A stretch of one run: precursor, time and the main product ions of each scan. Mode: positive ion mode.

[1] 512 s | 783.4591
strong (>30%): 56.989 70.066 75.967 86.099 104.056 195.116 197.771 199.078 230.103 260.118 417.191 486.255 567.158 781.924

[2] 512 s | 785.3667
strong (>30%): 783.273 783.466 783.643 783.827 785.359
medium (5-30%): 70.069 136.077 300.146 313.007 320.292 323.375 356.867 414.303 528.456

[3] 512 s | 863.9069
strong (>30%): 64.097 184.078 191.858 226.760 229.899 318.968 375.459 756.751 783.367 783.556 783.721 785.099 785.272 785.540

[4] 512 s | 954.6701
strong (>30%): 954.671
medium (5-30%): 191.167 415.204 700.106 808.320 861.048 862.843 863.896 864.098 864.206 864.309 896.487 951.816
weak (<5%): 205.138

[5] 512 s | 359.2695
strong (>30%): 72.082 184.081 185.084 231.170 359.268
medium (5-30%): 91.942 123.070 153.086 176.130 210.835 214.923 227.226 230.031 230.158

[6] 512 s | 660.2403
strong (>30%): 70.065 72.082 84.047 86.099 102.059 120.084 129.111 240.142 300.097 359.263 583.846
medium (5-30%): 157.068 181.077 182.208

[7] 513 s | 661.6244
strong (>30%): 55.056 70.068 72.082 84.046 86.100
medium (5-30%): 56.052 102.059 104.053 110.079 129.108 149.082 156.865 187.154 260.116

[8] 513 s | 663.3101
strong (>30%): 56.050 70.068 72.080 84.051 86.108 102.060 106.061 120.083 129.106 130.104 138.870 169.835 187.148 201.129

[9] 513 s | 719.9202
strong (>30%): 53.986 86.100 102.059 104.056 142.014 147.091 197.212 221.209 260.122 265.705 277.114 373.208 466.866 532.021

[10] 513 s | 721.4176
strong (>30%): 70.069 84.087 86.099 129.072 203.071 235.811 256.146 260.118 279.081 282.129 287.235 327.663 386.237 442.307

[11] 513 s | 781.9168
strong (>30%): 56.052 86.096 104.053 129.106 187.156 678.418 685.648 729.323 781.912
medium (5-30%): 190.105 214.135 227.071 229.123 232.077

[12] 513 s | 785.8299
strong (>30%): 40.009 70.068 84.084 104.055 120.066 129.112 161.152 182.113 278.311 311.207 495.509 511.621 781.747 782.100

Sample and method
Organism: Homo sapiens
Acquired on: ABI Sciex 6600 TripleTOF
Study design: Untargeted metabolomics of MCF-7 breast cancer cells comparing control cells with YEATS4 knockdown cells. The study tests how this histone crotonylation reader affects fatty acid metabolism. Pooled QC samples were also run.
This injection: strain: MCF-7; genotype: YEATS5 knockdown; material: breast cancer cells; sample source: MCF-7 cell
Study: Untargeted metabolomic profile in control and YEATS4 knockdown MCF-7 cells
